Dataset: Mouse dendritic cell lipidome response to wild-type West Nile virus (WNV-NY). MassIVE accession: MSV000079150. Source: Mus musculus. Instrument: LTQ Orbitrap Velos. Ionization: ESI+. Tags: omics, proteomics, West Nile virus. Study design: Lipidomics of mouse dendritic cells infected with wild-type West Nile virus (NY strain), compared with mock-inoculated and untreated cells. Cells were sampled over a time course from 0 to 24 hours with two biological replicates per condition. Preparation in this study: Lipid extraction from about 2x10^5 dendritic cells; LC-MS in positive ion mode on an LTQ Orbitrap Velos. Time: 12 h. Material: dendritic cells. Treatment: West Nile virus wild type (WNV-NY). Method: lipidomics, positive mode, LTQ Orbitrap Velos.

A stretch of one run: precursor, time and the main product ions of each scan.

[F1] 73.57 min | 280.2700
95.0867 / 12
97.1023 / 7
109.1024 / 14
114.0927 / 8
123.1182 / 9
128.1084 / 8
135.1183 / 7
137.1339 / 7
142.1243 / 7
149.1341 / 8
151.1499 / 7
161.1343 / 6
163.1500 / 6
165.1657 / 9
179.1815 / 7
245.2292 / 52
263.2399 / 76
280.2668 / 100

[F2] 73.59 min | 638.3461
337.0280 / 3
393.0901 / 9
394.0939 / 7
525.1848 / 7
526.1885 / 25
581.2493 / 16
582.2521 / 100

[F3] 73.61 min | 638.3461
526.2556 / 3
581.2779 / 13
582.3028 / 100
583.2872 / 4
620.8427 / 7
621.4670 / 18

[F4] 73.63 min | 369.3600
135.0982 / 49
147.0861 / 47
149.1074 / 29
161.1228 / 61
175.1027 / 29
189.1506 / 39
203.1654 / 45
215.1581 / 43
217.1522 / 28
219.2033 / 26
229.1801 / 36
233.2354 / 71
243.1874 / 100
257.2233 / 52
259.1992 / 60
273.2886 / 39
287.2937 / 71
313.2405 / 24

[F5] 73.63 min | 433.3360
95.0867 / 6
97.1022 / 6
98.9852 / 65
109.1022 / 7
121.1025 / 5
123.1181 / 5
147.1182 / 25
149.0248 / 100
244.9998 / 35
321.0341 / 7
325.3796 / 4
377.0949 / 13
420.9599 / 5

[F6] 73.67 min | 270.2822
71.0873 / 3
128.0993 / 3
158.0959 / 100
158.8268 / 6
195.1962 / 4
210.1901 / 7
211.1526 / 5
212.1136 / 4
228.2596 / 12
238.2241 / 10
242.0686 / 4
252.1481 / 54
253.2272 / 12

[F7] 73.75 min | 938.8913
423.4866 / 34
469.4227 / 60
479.5632 / 41
497.5202 / 40
507.5024 / 50
525.5732 / 23
637.8233 / 25
685.4315 / 31
686.4711 / 70
721.5814 / 21
735.6989 / 26
749.7332 / 27
763.6998 / 35
777.7977 / 27
819.8815 / 23
861.9193 / 21
921.2010 / 100
922.0179 / 67

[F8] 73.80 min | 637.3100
393.0901 / 5
525.1846 / 19
581.2486 / 100
637.3110 / 39

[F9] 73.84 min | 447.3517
85.0987 / 25
141.1091 / 81
149.0369 / 8
287.9485 / 4
289.1168 / 100
307.1576 / 43

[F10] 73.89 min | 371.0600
116.9691 / 13
195.0380 / 100
268.9526 / 8
310.9998 / 11
329.0104 / 13
353.0472 / 4
371.0580 / 7

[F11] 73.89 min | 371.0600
129.0231 / 7
147.0135 / 9
161.0731 / 5
195.0158 / 17
203.1336 / 3
241.1762 / 4
243.2504 / 4
244.2584 / 3
259.1490 / 17
260.2680 / 5
268.8818 / 4
287.0083 / 5
288.3025 / 5
295.0446 / 11
310.9645 / 10
328.9859 / 100
353.0757 / 15
355.0638 / 17

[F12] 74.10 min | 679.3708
283.1692 / 3
324.4029 / 4
405.3717 / 5
435.4798 / 6
442.8475 / 3
465.5452 / 5
548.1287 / 5
567.6366 / 4
589.7685 / 3
607.4694 / 9
619.7214 / 6
621.6573 / 5
623.3855 / 6
629.5725 / 4
643.5574 / 4
660.9366 / 7
661.7678 / 100
662.6630 / 21

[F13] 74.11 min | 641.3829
107.0776 / 37
109.1024 / 100
117.8825 / 38
123.1180 / 70
125.1492 / 39
210.1137 / 41
223.9251 / 36
252.0423 / 42
263.1629 / 50
283.2675 / 67
512.3300 / 39
587.1393 / 41

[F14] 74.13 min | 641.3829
194.9451 / 45
367.4065 / 11
389.2106 / 10
480.5109 / 11
508.6980 / 12
529.5638 / 9
536.6719 / 17
545.7231 / 9
564.6890 / 26
570.6750 / 8
581.6619 / 15
584.8087 / 8
585.5216 / 13
606.6917 / 9
622.6514 / 23
623.6356 / 100
624.6586 / 40
632.8707 / 9

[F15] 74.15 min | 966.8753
241.2589 / 30
283.2608 / 33
423.4821 / 42
451.3919 / 63
493.5414 / 88
497.4521 / 35
507.5428 / 85
525.5685 / 94
553.5343 / 36
581.5857 / 76
721.6632 / 66
763.9691 / 90
777.9272 / 39
805.9108 / 46
889.9705 / 39
931.0804 / 31
949.0298 / 100
950.0376 / 32

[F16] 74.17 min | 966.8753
423.4569 / 17
479.5457 / 66
497.4816 / 38
507.5900 / 36
511.3656 / 22
525.5138 / 100
539.4814 / 17
679.8126 / 21
735.6797 / 26
749.7888 / 30
763.7731 / 19
777.9452 / 20
791.9116 / 27
805.7379 / 17
819.7706 / 28
861.8361 / 20
948.9769 / 71
949.9364 / 54

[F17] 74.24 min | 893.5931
333.7570 / 7
340.0172 / 12
445.4970 / 4
501.5604 / 95
519.6140 / 100
520.5060 / 3
536.6136 / 3
606.7603 / 4
611.5796 / 7
641.7802 / 5
855.9736 / 3
857.9369 / 4
875.9818 / 11
876.6311 / 6

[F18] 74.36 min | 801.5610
121.1024 / 4
184.0751 / 73
211.8081 / 3
219.1762 / 100
259.0584 / 3
307.0346 / 4
312.0619 / 5
350.7745 / 3
395.6987 / 4
429.2953 / 3
453.1127 / 3
510.7743 / 4
579.3113 / 4
695.8405 / 3
696.5046 / 3
753.3901 / 4

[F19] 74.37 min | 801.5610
203.0582 / 8
219.1303 / 100
548.3973 / 4
560.2792 / 4
728.3959 / 11
782.7272 / 4
784.2690 / 41

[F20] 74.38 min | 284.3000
96.1297 / 3
158.1837 / 10
200.2188 / 4
214.2126 / 5
248.2731 / 14
249.2517 / 50
256.2772 / 10
266.3313 / 36
267.2653 / 100
268.1797 / 3

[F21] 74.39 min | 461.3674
99.1105 / 41
141.0652 / 64
149.0406 / 13
155.1689 / 54
289.1914 / 100
303.2531 / 70
307.1818 / 47
321.1861 / 33
389.3561 / 6
401.4431 / 4
427.4901 / 5
434.1398 / 4
443.4743 / 24

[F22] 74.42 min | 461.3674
99.1286 / 42
113.1275 / 7
149.0266 / 15
155.1537 / 66
166.9482 / 5
286.8969 / 3
289.1092 / 100
303.1780 / 69
307.2188 / 45
321.3099 / 26
345.1941 / 3
387.4487 / 4
443.4409 / 27
444.4796 / 4

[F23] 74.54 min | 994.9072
451.5175 / 67
465.5302 / 39
479.5200 / 89
553.4894 / 51
567.5383 / 24
581.5355 / 100
609.5469 / 58
707.7582 / 25
749.7993 / 37
777.7362 / 48
791.8889 / 34
805.8672 / 34
819.9097 / 50
833.8967 / 31
847.7960 / 27
875.9972 / 25
977.2051 / 57
977.9960 / 31

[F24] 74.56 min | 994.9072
451.4655 / 63
479.5146 / 100
507.5421 / 28
553.4967 / 69
581.6389 / 52
609.6519 / 67
637.6089 / 30
721.8038 / 38
749.7961 / 36
763.7562 / 30
777.8492 / 34
791.8716 / 40
805.8571 / 47
819.9100 / 36
833.8536 / 33
848.0485 / 32
861.9456 / 39
977.1511 / 67

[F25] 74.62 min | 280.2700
95.0866 / 13
97.1023 / 7
109.1024 / 12
114.0926 / 8
121.1024 / 6
123.1181 / 7
128.1083 / 8
137.1338 / 6
142.1240 / 6
149.1340 / 8
151.1496 / 6
163.1499 / 7
165.1654 / 8
175.1498 / 6
179.1813 / 7
245.2290 / 50
263.2397 / 72
280.2666 / 100

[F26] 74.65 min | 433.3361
91.0540 / 3
95.0864 / 6
95.9395 / 4
98.9852 / 40
147.1183 / 29
149.0249 / 100
177.8673 / 4
208.9547 / 6
210.9503 / 9
223.0533 / 5
244.9999 / 64
267.0674 / 4
279.1177 / 6
321.0320 / 22
377.0954 / 44
421.7669 / 3

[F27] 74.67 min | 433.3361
127.0855 / 71
149.0987 / 21
197.2019 / 4
223.0547 / 5
245.0754 / 6
275.1795 / 75
279.1793 / 8
287.0815 / 4
288.0929 / 6
289.1713 / 100
293.2630 / 32
307.2252 / 39
319.2103 / 6
321.0667 / 37
323.0470 / 23
377.1648 / 35
415.4522 / 27
416.3197 / 22

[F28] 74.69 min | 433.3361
127.0732 / 49
141.1330 / 70
148.9852 / 19
167.0910 / 4
245.1685 / 4
261.1898 / 3
275.1024 / 85
279.3064 / 6
289.1421 / 100
293.1842 / 29
294.0558 / 3
307.1721 / 30
321.0009 / 29
323.0638 / 27
377.1385 / 28
414.7684 / 4
415.4401 / 33
416.3373 / 5

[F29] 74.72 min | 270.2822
158.1615 / 100
215.1943 / 3
216.1730 / 6
228.2483 / 3
252.2299 / 35
253.2389 / 23

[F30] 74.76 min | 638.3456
337.0269 / 7
338.0287 / 3
393.0905 / 11
394.0941 / 9
525.1864 / 10
526.1889 / 32
581.2493 / 14
582.2523 / 100

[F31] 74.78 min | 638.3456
581.2697 / 15
582.2745 / 100
583.4396 / 3
620.7426 / 7
621.4034 / 21

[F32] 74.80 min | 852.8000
550.5574 / 8
551.5847 / 38
552.6127 / 53
553.5614 / 49
565.8020 / 3
577.6224 / 21
578.5674 / 70
579.5858 / 100
580.6307 / 8
581.6642 / 6
606.6161 / 4
607.6088 / 8
834.8585 / 5
835.8367 / 19

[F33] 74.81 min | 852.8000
550.5425 / 8
551.5439 / 34
552.5538 / 51
553.5443 / 49
565.6173 / 4
577.5360 / 18
578.5515 / 65
579.5427 / 100
580.5470 / 6
581.5879 / 5
606.6108 / 3
607.6731 / 6
835.1219 / 5
835.8275 / 19

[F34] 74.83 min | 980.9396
479.4404 / 10
507.6530 / 10
511.3837 / 14
535.7164 / 12
539.4119 / 14
605.6036 / 13
606.5465 / 10
629.7419 / 10
632.9222 / 12
635.5012 / 10
653.6899 / 9
679.5791 / 14
681.6193 / 19
777.5989 / 7
819.9767 / 7
963.0306 / 32
963.9087 / 100
980.9398 / 84

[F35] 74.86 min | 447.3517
85.1108 / 28
99.0751 / 19
141.0755 / 84
149.0393 / 9
289.0747 / 100
307.1485 / 35

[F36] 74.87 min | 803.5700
184.1467 / 7
219.1187 / 100
220.1274 / 89
221.0737 / 14
311.3181 / 6
339.2755 / 7
417.4805 / 8
549.5011 / 6
551.2953 / 14
562.3113 / 7
630.7648 / 8
729.8525 / 6
730.6166 / 8
761.6437 / 6
766.7906 / 6
784.8850 / 18
785.7781 / 63
786.5498 / 55

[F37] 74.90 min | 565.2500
95.0868 / 9
97.1019 / 5
109.1025 / 7
123.1182 / 4
215.1448 / 5
223.0541 / 6
271.2093 / 6
279.1172 / 6
281.2983 / 41
282.2821 / 100
299.3089 / 95
309.3292 / 44
310.3135 / 100
327.3401 / 95
335.1819 / 4
453.1235 / 5
509.1911 / 11
565.2538 / 10

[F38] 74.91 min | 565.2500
271.2224 / 5
279.1066 / 4
281.2937 / 88
282.2846 / 23
309.3444 / 100
310.3034 / 18
327.3484 / 37
335.1813 / 10
453.1695 / 3
509.1893 / 51
510.6646 / 7
547.5699 / 31
548.5526 / 17

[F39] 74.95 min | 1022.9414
423.4336 / 58
451.4646 / 66
465.5078 / 35
479.4875 / 80
507.5994 / 35
581.5354 / 42
609.4958 / 100
637.6448 / 86
721.6511 / 48
749.6721 / 34
763.7281 / 59
777.8877 / 41
791.8790 / 46
805.7109 / 51
847.8960 / 48
861.8948 / 41
875.8433 / 53
1004.8728 / 35

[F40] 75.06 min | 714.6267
99.9371 / 4
138.9699 / 4
150.0201 / 4
161.1763 / 5
174.1284 / 5
190.7711 / 5
450.5078 / 100
516.5909 / 5
522.3525 / 5
644.3284 / 4

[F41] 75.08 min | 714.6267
307.2184 / 3
369.4200 / 32
440.0418 / 7
441.2542 / 12
445.2273 / 4
450.4777 / 100
452.5154 / 7
469.5321 / 3
551.5009 / 7
644.6576 / 3
657.5027 / 3
658.9493 / 6
662.7886 / 4
679.6543 / 10
696.6445 / 32
697.7791 / 27

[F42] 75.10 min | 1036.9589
395.4066 / 38
423.4565 / 60
451.4281 / 91
479.4698 / 62
595.5707 / 65
623.5293 / 94
637.5194 / 46
651.6194 / 100
679.7604 / 53
721.7284 / 47
777.7467 / 87
805.7379 / 57
819.8291 / 49
833.8142 / 69
847.9102 / 40
861.8066 / 54
875.8444 / 54
1018.9070 / 59

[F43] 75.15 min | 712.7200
184.9275 / 13
213.8770 / 15
241.2570 / 21
242.1419 / 20
256.2391 / 13
425.5107 / 14
440.3612 / 15
467.4661 / 15
478.5848 / 13
481.4785 / 42
494.4433 / 13
509.5886 / 98
524.5610 / 13
537.5945 / 39
565.6817 / 13
662.6311 / 14
694.6951 / 100
695.4755 / 46

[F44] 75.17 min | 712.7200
241.2317 / 15
269.2658 / 18
423.4545 / 14
439.5126 / 23
478.5613 / 14
480.5877 / 26
481.6855 / 20
495.5995 / 33
507.8431 / 13
509.4424 / 26
523.6520 / 24
536.7229 / 16
537.7209 / 52
565.7502 / 26
586.6232 / 26
666.8370 / 13
694.7115 / 100
695.6210 / 55

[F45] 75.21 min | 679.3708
92.0022 / 66
94.0762 / 67
97.1020 / 100
114.0609 / 62
160.1679 / 59
206.0142 / 71
254.8629 / 61
342.8954 / 65
349.6942 / 65
359.0807 / 63
376.0148 / 81
413.9777 / 79
449.7828 / 64
488.0189 / 73

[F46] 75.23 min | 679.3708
347.3096 / 12
381.4221 / 24
395.1818 / 14
397.3894 / 17
455.4142 / 8
525.5831 / 12
529.4662 / 10
565.7734 / 9
567.7637 / 9
597.4502 / 9
607.7329 / 13
619.5383 / 9
621.7448 / 10
623.3892 / 40
629.7850 / 10
660.5316 / 10
661.6118 / 100
662.4623 / 77

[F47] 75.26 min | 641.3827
109.1024 / 100
123.1181 / 56
151.1203 / 39
291.8226 / 47
365.1599 / 42
470.9559 / 57
565.3730 / 45

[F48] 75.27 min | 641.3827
194.9194 / 69
283.2405 / 11
339.3785 / 7
384.2355 / 7
389.3783 / 7
435.3351 / 8
513.5030 / 10
564.6379 / 10
566.0981 / 7
569.5813 / 13
583.3977 / 10
584.7744 / 32
585.7100 / 14
603.0677 / 7
617.2895 / 12
622.9896 / 46
623.6595 / 100
624.4594 / 50

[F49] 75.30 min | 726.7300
256.2645 / 23
283.2271 / 32
284.2950 / 52
285.2691 / 24
311.3337 / 43
312.3770 / 48
325.3615 / 24
340.3770 / 32
424.4482 / 28
451.4958 / 29
452.5199 / 87
453.4932 / 76
480.5745 / 84
481.5404 / 100
508.6128 / 35
523.6746 / 43
708.6300 / 93
709.5989 / 42

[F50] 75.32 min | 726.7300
255.2410 / 23
270.3214 / 19
283.3013 / 37
284.3332 / 42
311.3293 / 34
339.3239 / 23
340.4008 / 25
425.4550 / 30
467.7138 / 31
474.7784 / 26
480.2300 / 100
481.6775 / 57
494.7982 / 22
508.5601 / 30
509.7159 / 94
600.5095 / 26
708.6816 / 86
709.7098 / 73

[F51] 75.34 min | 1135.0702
833.8389 / 52
861.8792 / 100
889.9719 / 13

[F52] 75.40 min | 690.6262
283.2687 / 7
369.4441 / 5
391.1059 / 9
473.4446 / 7
558.7891 / 6
579.3741 / 6
613.6841 / 5
616.6907 / 7
626.5227 / 6
632.6080 / 8
644.7316 / 6
648.8461 / 10
654.8173 / 32
655.7156 / 7
658.9382 / 10
672.6550 / 100
673.6214 / 28
674.5325 / 6

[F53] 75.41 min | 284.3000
112.0884 / 4
129.1463 / 3
142.0043 / 3
158.1507 / 10
170.1784 / 3
171.1879 / 3
242.0212 / 3
249.2443 / 44
266.2249 / 33
267.3186 / 100
268.0140 / 3

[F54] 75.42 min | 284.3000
158.2020 / 11
230.1713 / 4
247.2729 / 6
248.3000 / 13
249.2356 / 55
256.2951 / 15
266.2743 / 25
267.2739 / 100

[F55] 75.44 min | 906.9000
550.6749 / 4
577.5554 / 8
578.6614 / 14
579.6152 / 21
580.5724 / 4
603.6079 / 9
604.6722 / 40
605.6105 / 100
606.6235 / 72
607.7385 / 100
632.7528 / 6
633.7041 / 26
635.5834 / 8
650.7394 / 5
664.8496 / 4
843.9824 / 5
888.9830 / 7
889.8673 / 32

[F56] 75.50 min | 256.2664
98.0919 / 22
100.1031 / 12
116.1084 / 9
135.0959 / 10
161.1519 / 11
165.0219 / 10
180.1292 / 30
182.1862 / 12
194.1821 / 11
202.2595 / 13
211.0482 / 30
215.2656 / 12
220.2784 / 10
221.1237 / 25
224.1552 / 59
228.2435 / 69
238.2743 / 100
239.1924 / 98

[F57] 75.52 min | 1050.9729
423.4715 / 38
451.4461 / 71
479.4596 / 100
507.6156 / 83
581.5316 / 48
609.5776 / 52
637.6180 / 88
665.6274 / 68
721.7385 / 41
735.8568 / 44
749.6201 / 37
763.7566 / 48
777.8242 / 42
791.7523 / 45
847.8254 / 46
861.8827 / 40
1033.1677 / 37
1050.9835 / 75

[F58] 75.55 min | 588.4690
113.0823 / 83
115.0677 / 91
132.9505 / 89
187.2186 / 77
245.8254 / 94
437.3326 / 72
478.7423 / 86
511.9052 / 89
512.0590 / 100

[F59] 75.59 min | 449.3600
141.0789 / 64
142.1661 / 66
150.0497 / 5
289.0588 / 28
290.1638 / 82
291.2185 / 100
307.3601 / 12
308.2484 / 24
309.2140 / 23
335.6746 / 6
359.4171 / 7
389.2468 / 16
390.1783 / 12
393.1498 / 10
403.4103 / 12
406.3860 / 5
431.4337 / 59
432.3839 / 12

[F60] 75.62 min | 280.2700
95.0866 / 6
109.1023 / 7
114.0925 / 4
123.1181 / 5
128.1083 / 5
135.1182 / 4
137.1339 / 4
142.1240 / 4
149.1340 / 4
151.1496 / 4
156.1399 / 4
161.1342 / 4
165.1654 / 6
170.1557 / 3
179.1813 / 4
245.2290 / 35
263.2397 / 56
280.2665 / 100

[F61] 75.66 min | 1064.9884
423.4399 / 52
451.4892 / 68
479.5208 / 100
507.6122 / 45
595.6079 / 49
623.6636 / 76
679.6946 / 63
735.6451 / 30
749.8046 / 50
763.7946 / 41
791.9216 / 39
805.9630 / 30
833.8914 / 29
847.7772 / 54
861.9565 / 47
875.9645 / 44
903.9131 / 47
1047.2031 / 33

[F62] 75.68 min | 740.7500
269.3316 / 23
297.2192 / 13
298.2290 / 24
326.3544 / 14
327.2746 / 13
354.3434 / 15
467.5155 / 18
480.7267 / 32
481.5566 / 42
495.5414 / 26
508.5953 / 25
509.6148 / 45
535.6703 / 13
536.6414 / 20
537.6443 / 24
722.9550 / 40
723.7520 / 21
740.7513 / 100

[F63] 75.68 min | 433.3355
95.0867 / 7
97.1019 / 5
98.9852 / 77
102.9841 / 5
109.1024 / 7
121.1032 / 5
123.1178 / 5
127.8931 / 4
147.1182 / 27
149.0248 / 100
161.1336 / 7
210.9547 / 8
215.1435 / 5
223.0551 / 6
245.0002 / 30
321.0329 / 10
377.0969 / 20
410.4526 / 4

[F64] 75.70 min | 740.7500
227.2455 / 17
269.2278 / 18
270.2555 / 22
298.2786 / 16
326.3834 / 25
354.3370 / 16
382.3782 / 21
453.5530 / 22
467.4738 / 32
481.5517 / 53
508.5905 / 50
509.6721 / 47
522.6429 / 20
523.5472 / 41
536.6912 / 45
537.6824 / 28
722.8719 / 100
723.7853 / 47

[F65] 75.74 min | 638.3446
337.0247 / 4
393.0907 / 7
394.0933 / 9
525.1855 / 7
526.1887 / 27
581.2489 / 14
582.2515 / 100

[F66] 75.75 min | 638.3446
526.2277 / 4
581.3805 / 16
582.3273 / 100
583.2554 / 6
620.7403 / 6
621.4104 / 29

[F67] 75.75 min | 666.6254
112.9361 / 4
113.1003 / 4
186.0813 / 3
192.9564 / 4
264.9377 / 4
271.2059 / 7
282.7017 / 4
335.1820 / 8
351.0468 / 5
414.9934 / 4
453.0287 / 5
486.8707 / 4
509.1901 / 41
565.2515 / 14
586.9042 / 4
621.3162 / 100

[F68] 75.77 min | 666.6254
369.3040 / 34
610.4997 / 5
621.3555 / 100
622.4953 / 10
631.6523 / 6
648.5752 / 26
649.7321 / 24

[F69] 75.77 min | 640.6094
106.8781 / 50
186.1386 / 39
210.1293 / 42
430.8163 / 48
564.6003 / 49
584.2593 / 100

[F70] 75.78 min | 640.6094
227.2087 / 9
369.4411 / 29
388.2144 / 8
398.3371 / 6
437.4895 / 6
451.4573 / 14
473.1194 / 7
479.4086 / 10
535.7698 / 8
541.6335 / 7
582.6333 / 10
583.3634 / 20
584.3141 / 72
585.4136 / 22
596.4612 / 8
605.7293 / 9
622.5900 / 37
623.5756 / 100

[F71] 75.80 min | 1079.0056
423.5208 / 36
451.5008 / 71
479.5468 / 53
637.5952 / 52
665.5476 / 54
693.6025 / 53
721.6891 / 33
763.7499 / 26
777.8629 / 52
791.7343 / 25
805.6860 / 100
819.7963 / 49
833.8431 / 52
861.8179 / 49
875.8842 / 43
889.8447 / 28
903.9022 / 40
1031.8254 / 29

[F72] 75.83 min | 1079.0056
423.3647 / 47
451.4731 / 90
479.5007 / 86
507.6153 / 44
637.6284 / 92
665.6331 / 97
693.5429 / 85
721.7618 / 43
777.7410 / 72
791.8091 / 38
805.8308 / 100
819.7340 / 42
833.7948 / 93
847.7687 / 46
861.8086 / 45
875.9438 / 43
889.9794 / 38
903.9357 / 36

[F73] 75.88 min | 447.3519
85.0574 / 22
99.0668 / 18
141.0746 / 69
148.9655 / 8
289.0635 / 100
307.1367 / 31

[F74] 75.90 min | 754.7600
283.2759 / 21
311.2521 / 31
312.2960 / 60
313.3009 / 21
339.3798 / 53
340.3403 / 35
368.4382 / 44
451.4483 / 24
452.4790 / 72
453.4987 / 43
466.7572 / 20
479.6889 / 27
495.5299 / 48
509.5406 / 100
523.5654 / 29
537.7457 / 21
736.7936 / 43
737.7964 / 56
